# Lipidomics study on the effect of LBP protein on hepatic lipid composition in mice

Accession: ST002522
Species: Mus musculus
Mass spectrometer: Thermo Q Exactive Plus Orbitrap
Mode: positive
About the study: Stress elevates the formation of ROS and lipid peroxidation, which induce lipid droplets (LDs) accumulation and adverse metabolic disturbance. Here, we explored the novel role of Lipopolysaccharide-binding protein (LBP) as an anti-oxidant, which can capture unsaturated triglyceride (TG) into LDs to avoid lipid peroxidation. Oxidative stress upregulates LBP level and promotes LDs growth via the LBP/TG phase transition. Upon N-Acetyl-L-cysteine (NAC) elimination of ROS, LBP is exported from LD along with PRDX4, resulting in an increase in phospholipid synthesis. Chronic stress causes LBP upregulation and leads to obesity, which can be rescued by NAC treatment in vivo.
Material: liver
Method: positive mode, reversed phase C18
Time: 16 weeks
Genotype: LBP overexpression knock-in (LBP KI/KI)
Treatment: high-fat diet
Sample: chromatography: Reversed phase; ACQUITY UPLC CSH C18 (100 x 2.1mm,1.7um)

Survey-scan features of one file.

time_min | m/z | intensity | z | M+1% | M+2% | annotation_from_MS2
16.47 | 211.9434 | 2.5e6 | - | - | - |
16.47 | 888.8049 | 1.9e6 | - | - | - |
16.49 | 1701.4950 | 1.8e6 | 1 | 134 | - |
16.51 | 872.7735 | 2.1e9 | 1 | 60 | 20 |
16.51 | 877.7282 | 8.5e7 | 1 | 60 | 21 |
16.51 | 956.8679 | 3.2e7 | 1 | 66 | 22 |
16.51 | 218.1900 | 2.5e7 | 2 | 20 | - |
16.51 | 218.4407 | 1.5e7 | - | - | - |
16.51 | 218.1968 | 1.2e7 | - | - | - |
16.51 | 575.5059 | 9.7e6 | 1 | 45 | - |
16.51 | 1732.4641 | 8.2e6 | 1 | 125 | 71 |
16.51 | 893.7040 | 5.6e6 | 1 | 88 | 30 |
16.51 | 929.8395 | 5.4e6 | - | - | - |
16.51 | 601.5217 | 4.5e6 | 1 | 50 | - | C39H70O5 [M+H-H2O]+
16.51 | 1727.5107 | 4.0e6 | 1 | 117 | 56 |
16.53 | 898.7886 | 5.2e8 | 1 | 63 | 30 |
16.53 | 942.8521 | 3.5e7 | 1 | 71 | 23 |
16.53 | 855.7471 | 1.0e7 | 1 | 44 | 21 |
16.53 | 982.8835 | 7.8e6 | - | - | - |
16.53 | 218.4475 | 7.0e6 | - | - | - |
16.53 | 224.6937 | 5.7e6 | - | - | - |
16.53 | 599.5068 | 5.5e6 | 1 | 49 | - |
16.53 | 969.8706 | 5.2e6 | - | - | - |
16.53 | 224.9446 | 3.7e6 | - | - | - |
16.53 | 1758.4794 | 3.3e6 | 1 | 90 | 61 |
16.53 | 224.7008 | 2.7e6 | - | - | - |
16.53 | 881.7606 | 2.1e6 | 1 | 75 | - |
16.53 | 1754.5307 | 2.0e6 | - | - | - |
16.55 | 910.7881 | 6.4e6 | 1 | 68 | - | TG 55:6, C58H100O6 [M+NH4]+
16.55 | 984.8903 | 2.1e6 | - | - | - |
16.57 | 922.7890 | 7.7e8 | 1 | 66 | - |
16.57 | 948.8048 | 1.0e8 | 1 | 71 | - |
16.57 | 896.7737 | 8.5e7 | 1 | 69 | - | TG 54:6, C57H98O6 [M+NH4]+
16.57 | 927.7442 | 4.7e7 | 1 | 67 | - |
16.57 | 992.8687 | 1.2e7 | 1 | 62 | - |
16.57 | 1006.8841 | 1.0e7 | 1 | 66 | - |
16.57 | 230.6937 | 8.4e6 | - | - | - |
16.57 | 953.7611 | 6.3e6 | 1 | 69 | - |
16.57 | 230.9446 | 5.7e6 | - | - | - |
16.57 | 577.5216 | 5.0e6 | 1 | 41 | - |
16.57 | 230.7010 | 4.7e6 | - | - | - |
16.59 | 968.8672 | 8.3e6 | - | - | - |
16.59 | 974.8189 | 7.6e6 | 1 | 60 | - | C63H108NO6+
16.59 | 943.7194 | 3.9e6 | 1 | 57 | - |
16.59 | 932.8455 | 2.9e6 | 1 | 68 | - |
16.62 | 834.7579 | 1.8e7 | 1 | 54 | 20 | TG 49:2, C52H96O6 [M+NH4]+
16.62 | 808.7424 | 1.8e6 | - | - | - |
16.66 | 860.7735 | 1.1e8 | 1 | 61 | 21 | TG 51:3, C54H98O6 [M+NH4]+
16.66 | 886.7892 | 4.9e7 | 1 | 64 | - | TG 53:4, C56H100O6 [M+NH4]+
16.66 | 865.7290 | 1.4e7 | 1 | 63 | - | C54H98O6 [M+Na]+
16.66 | 891.7450 | 5.9e6 | 1 | 75 | - |
16.66 | 955.7756 | 5.7e6 | 1 | 71 | 25 |
16.66 | 914.8188 | 4.5e6 | - | - | - |
16.68 | 929.7597 | 4.2e7 | 1 | 67 | 22 |
16.68 | 951.8233 | 3.6e7 | 1 | 84 | - |
16.68 | 1008.9003 | 6.7e6 | 1 | 72 | 26 | C65H118NO6+
16.68 | 945.7334 | 4.2e6 | 1 | 76 | 36 |
16.68 | 978.8459 | 3.6e6 | 1 | 61 | - |
16.70 | 924.8046 | 4.4e8 | 1 | 67 | 28 | TG 56:6, C59H102O6 [M+NH4]+
16.70 | 994.8845 | 7.0e6 | 1 | 73 | 27 |
16.70 | 224.7008 | 4.9e6 | - | - | - |
16.70 | 231.1975 | 4.8e6 | 2 | 27 | - |
16.70 | 231.4483 | 3.2e6 | - | - | - |
16.70 | 224.9515 | 3.1e6 | - | - | - |
16.70 | 231.2048 | 2.8e6 | - | - | - |
16.70 | 231.4556 | 2.1e6 | - | - | - |
16.73 | 898.7893 | 7.8e8 | 1 | 63 | - |
16.73 | 903.7441 | 6.2e7 | 1 | 62 | - |
16.73 | 968.8687 | 1.4e7 | 1 | 63 | - |
16.73 | 982.8834 | 1.3e7 | 1 | 58 | - |
16.73 | 224.6938 | 1.0e7 | - | - | - |
16.73 | 224.9445 | 6.1e6 | - | - | - |
16.73 | 919.7192 | 6.0e6 | 1 | 75 | 28 |
16.73 | 906.7544 | 3.3e6 | - | - | - |
16.73 | 1784.4987 | 3.1e6 | 1 | 129 | 95 |
16.73 | 939.8197 | 2.3e6 | 1 | 92 | - |
16.75 | 912.8048 | 7.0e6 | 1 | 67 | - | TG 55:5, C58H102O6 [M+NH4]+
16.75 | 936.8048 | 5.3e6 | 1 | 67 | - | TG 57:7, C60H102O6 [M+NH4]+
16.75 | 1760.4977 | 2.0e6 | - | - | - |
16.76 | 950.8187 | 5.1e7 | - | - | - |
16.76 | 853.7290 | 4.3e7 | 1 | 61 | - | C53H98O6 [M+Na]+
16.76 | 976.8355 | 8.2e6 | 1 | 84 | - | TG 60:8, C63H106O6 [M+NH4]+
16.76 | 313.2747 | 1.8e6 | - | - | - |
16.78 | 848.7737 | 1.4e9 | 1 | 59 | 19 | TG 50:2, C53H98O6 [M+NH4]+
16.78 | 822.7579 | 1.8e8 | 1 | 57 | 17 | TG 48:1, C51H96O6 [M+NH4]+
16.78 | 796.7423 | 1.3e8 | 1 | 56 | 17 | TG 46:0, C49H94O6 [M+NH4]+
16.78 | 918.8522 | 2.5e7 | 1 | 66 | - |
16.78 | 932.8665 | 2.1e7 | 1 | 67 | - |
16.78 | 212.1899 | 1.4e7 | 2 | 18 | - |
16.78 | 549.4900 | 1.3e7 | - | - | - | C35H66O5 [M+H-H2O]+
16.78 | 212.1964 | 1.0e7 | - | - | - |
16.78 | 212.4407 | 8.2e6 | - | - | - |
16.78 | 1679.5137 | 6.3e6 | - | - | - |
16.78 | 212.4471 | 5.4e6 | - | - | - |
16.78 | 1710.4825 | 4.9e6 | - | - | - |
16.80 | 879.7441 | 5.9e7 | 1 | 63 | 21 |
16.80 | 575.5054 | 3.4e7 | 1 | 39 | - |
16.80 | 577.5213 | 2.0e7 | 1 | 47 | - |
16.80 | 875.6907 | 1.6e7 | - | - | - |
16.80 | 1705.5276 | 1.1e7 | 1 | 96 | 71 |
